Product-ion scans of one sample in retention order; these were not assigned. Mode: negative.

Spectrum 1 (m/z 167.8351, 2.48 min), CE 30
peak_mz:
167.8351, 132.8661
abundance:
20, 100

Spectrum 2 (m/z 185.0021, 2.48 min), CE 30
peak_mz:
84.3901, 65.3827, 52.7938
abundance:
88, 100, 87

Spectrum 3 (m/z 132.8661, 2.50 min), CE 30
peak_mz:
132.8661, 115.0020, 72.9915, 71.0121
abundance:
100, 9, 1, 7

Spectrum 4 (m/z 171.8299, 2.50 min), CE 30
peak_mz:
171.8297, 142.0136, 136.8612, 134.8637
abundance:
43, 3, 100, 95

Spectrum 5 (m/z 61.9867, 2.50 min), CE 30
peak_mz:
61.9867
abundance:
100

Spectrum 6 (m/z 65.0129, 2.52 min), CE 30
peak_mz:
65.0129, 54.3880
abundance:
100, 1

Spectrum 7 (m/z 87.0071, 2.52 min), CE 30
peak_mz:
87.0072, 64.5842
abundance:
100, 19

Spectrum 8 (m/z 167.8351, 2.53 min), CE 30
peak_mz:
167.8350, 132.8661
abundance:
18, 100

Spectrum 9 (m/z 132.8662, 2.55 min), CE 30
peak_mz:
132.8661, 125.9480, 115.0018, 113.1022, 71.0120
abundance:
100, 1, 11, 1, 5

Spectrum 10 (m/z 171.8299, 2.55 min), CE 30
peak_mz:
171.8298, 136.8611, 134.8635
abundance:
39, 100, 87

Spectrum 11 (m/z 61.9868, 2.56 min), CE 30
peak_mz:
61.9867
abundance:
100

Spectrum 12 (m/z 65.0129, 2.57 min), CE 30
peak_mz:
65.0129, 64.9438, 64.0050
abundance:
100, 1, 2

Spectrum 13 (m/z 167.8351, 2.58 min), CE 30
peak_mz:
167.8350, 132.8661
abundance:
22, 100

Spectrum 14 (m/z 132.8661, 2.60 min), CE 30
peak_mz:
132.8660, 115.0019, 114.1411, 71.0121
abundance:
100, 10, 1, 5

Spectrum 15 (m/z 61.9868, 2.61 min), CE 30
peak_mz:
61.9867
abundance:
100

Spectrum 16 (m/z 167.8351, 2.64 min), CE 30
peak_mz:
167.8350, 132.8661
abundance:
20, 100

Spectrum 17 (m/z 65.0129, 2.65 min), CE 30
peak_mz:
65.0129, 64.9442, 64.0050
abundance:
100, 5, 2

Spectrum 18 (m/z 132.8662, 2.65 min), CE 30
peak_mz:
132.8661, 115.0018, 72.9916, 71.0122
abundance:
100, 10, 1, 7

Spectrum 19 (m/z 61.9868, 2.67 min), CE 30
peak_mz:
61.9867
abundance:
100

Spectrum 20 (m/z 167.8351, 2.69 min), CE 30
peak_mz:
167.8351, 132.8661
abundance:
19, 100

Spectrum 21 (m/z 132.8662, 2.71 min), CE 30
peak_mz:
132.8661, 125.1618, 115.0020, 71.0121, 52.9986
abundance:
100, 1, 11, 8, 1

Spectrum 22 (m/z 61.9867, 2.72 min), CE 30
peak_mz:
61.9867
abundance:
100

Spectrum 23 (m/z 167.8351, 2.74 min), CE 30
peak_mz:
167.8351, 132.8661
abundance:
23, 100

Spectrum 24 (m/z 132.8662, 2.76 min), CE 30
peak_mz:
132.8661, 115.0020, 71.0121, 56.0058
abundance:
100, 12, 6, 1

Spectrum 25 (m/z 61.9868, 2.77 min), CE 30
peak_mz:
61.9867
abundance:
100

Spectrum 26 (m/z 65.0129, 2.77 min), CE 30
peak_mz:
65.0129, 60.9380
abundance:
100, 1

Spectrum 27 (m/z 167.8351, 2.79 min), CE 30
peak_mz:
167.8350, 132.8661
abundance:
19, 100

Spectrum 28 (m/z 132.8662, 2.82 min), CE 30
peak_mz:
132.8661, 115.0020, 82.9476, 71.0121
abundance:
100, 7, 1, 5

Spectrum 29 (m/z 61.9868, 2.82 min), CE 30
peak_mz:
61.9867
abundance:
100

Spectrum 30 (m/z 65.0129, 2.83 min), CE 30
peak_mz:
65.0129, 64.9441, 64.0806
abundance:
100, 3, 1

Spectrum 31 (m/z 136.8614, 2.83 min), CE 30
peak_mz:
136.8610, 91.9362, 60.0062
abundance:
100, 2, 2

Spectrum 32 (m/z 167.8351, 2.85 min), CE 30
peak_mz:
167.8350, 132.8661
abundance:
21, 100

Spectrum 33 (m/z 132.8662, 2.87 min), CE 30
peak_mz:
132.8661, 121.1076, 115.0019, 71.0122, 59.9286
abundance:
100, 1, 5, 4, 1

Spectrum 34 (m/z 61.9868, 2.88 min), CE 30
peak_mz:
61.9867
abundance:
100

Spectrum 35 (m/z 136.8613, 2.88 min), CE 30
peak_mz:
137.0343, 137.0230, 136.8891, 136.8610
abundance:
2, 3, 11, 100

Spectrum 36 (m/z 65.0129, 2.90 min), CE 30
peak_mz:
65.0129, 64.9442
abundance:
100, 7

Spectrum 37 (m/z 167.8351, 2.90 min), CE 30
peak_mz:
167.8351, 132.8661
abundance:
22, 100

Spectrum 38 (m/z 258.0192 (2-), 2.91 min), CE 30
peak_mz:
436.0789, 435.0729, 421.0540, 258.0189, 221.8403, 219.8436, 218.5423, 218.0405, 211.0311, 210.5286, 202.4131, 130.4500, 106.7173, 79.9557
abundance:
4, 11, 4, 77, 23, 12, 5, 39, 6, 82, 4, 3, 3, 100

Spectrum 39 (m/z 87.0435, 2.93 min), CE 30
peak_mz:
87.0436, 87.0072
abundance:
100, 34

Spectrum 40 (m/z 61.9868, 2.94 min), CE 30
peak_mz:
61.9867
abundance:
100

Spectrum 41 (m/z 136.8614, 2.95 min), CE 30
peak_mz:
136.8611, 93.0328
abundance:
100, 2

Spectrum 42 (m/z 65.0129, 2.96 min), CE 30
peak_mz:
65.0129, 62.9284, 60.1165, 59.0486
abundance:
100, 1, 1, 1

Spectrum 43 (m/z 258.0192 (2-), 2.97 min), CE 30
peak_mz:
436.0795, 435.0735, 421.0593, 355.1158, 258.0189, 221.8408, 218.0405, 211.0307, 210.5288, 79.9557
abundance:
7, 11, 7, 4, 64, 8, 34, 9, 91, 100

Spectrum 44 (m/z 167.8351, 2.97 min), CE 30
peak_mz:
167.8353, 132.8661
abundance:
21, 100

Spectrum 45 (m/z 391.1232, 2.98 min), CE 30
peak_mz:
202.9267, 189.0542, 63.0346
abundance:
44, 100, 25

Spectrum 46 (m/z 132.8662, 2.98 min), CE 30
peak_mz:
132.8661, 115.0020, 72.9916, 71.0123
abundance:
100, 17, 2, 10

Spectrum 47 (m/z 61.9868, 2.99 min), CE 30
peak_mz:
61.9867
abundance:
100

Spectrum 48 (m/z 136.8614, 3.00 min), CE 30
peak_mz:
136.8611, 108.8990, 93.0333, 61.0349
abundance:
100, 2, 2, 2

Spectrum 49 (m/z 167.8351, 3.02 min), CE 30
peak_mz:
167.8350, 132.8661
abundance:
19, 100

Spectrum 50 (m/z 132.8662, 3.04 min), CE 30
peak_mz:
132.8661, 126.0086, 115.0019, 84.9079, 71.0122
abundance:
100, 1, 10, 1, 8

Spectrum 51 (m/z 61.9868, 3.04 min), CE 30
peak_mz:
61.9867
abundance:
100

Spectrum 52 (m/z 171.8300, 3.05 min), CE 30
peak_mz:
171.8297, 136.8611, 134.8637
abundance:
42, 96, 100

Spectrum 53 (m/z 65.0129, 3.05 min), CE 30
peak_mz:
65.0129, 64.9442, 64.2187, 64.1387, 64.0049
abundance:
100, 5, 1, 1, 2

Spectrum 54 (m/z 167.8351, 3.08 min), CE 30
peak_mz:
167.8351, 132.8661
abundance:
21, 100

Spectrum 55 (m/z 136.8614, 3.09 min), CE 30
peak_mz:
136.8611, 125.7824
abundance:
100, 3

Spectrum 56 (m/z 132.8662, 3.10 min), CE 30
peak_mz:
132.8661, 115.0022, 71.0120, 69.9385
abundance:
100, 8, 5, 1

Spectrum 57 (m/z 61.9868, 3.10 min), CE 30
peak_mz:
61.9867
abundance:
100

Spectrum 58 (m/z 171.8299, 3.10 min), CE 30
peak_mz:
171.8299, 136.8611, 134.8637
abundance:
38, 100, 93

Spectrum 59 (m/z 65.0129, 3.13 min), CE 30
peak_mz:
65.0129, 58.3422, 55.9151
abundance:
100, 1, 1

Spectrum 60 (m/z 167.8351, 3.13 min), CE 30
peak_mz:
167.8351, 132.8661
abundance:
20, 100

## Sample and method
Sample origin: Homo sapiens
Acquired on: Thermo Q Exactive Plus Orbitrap
Material: jejunum lumen supernatant
Method: HILIC, negative mode
Time: time point 6
Sample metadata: factor: Time point 6
Study: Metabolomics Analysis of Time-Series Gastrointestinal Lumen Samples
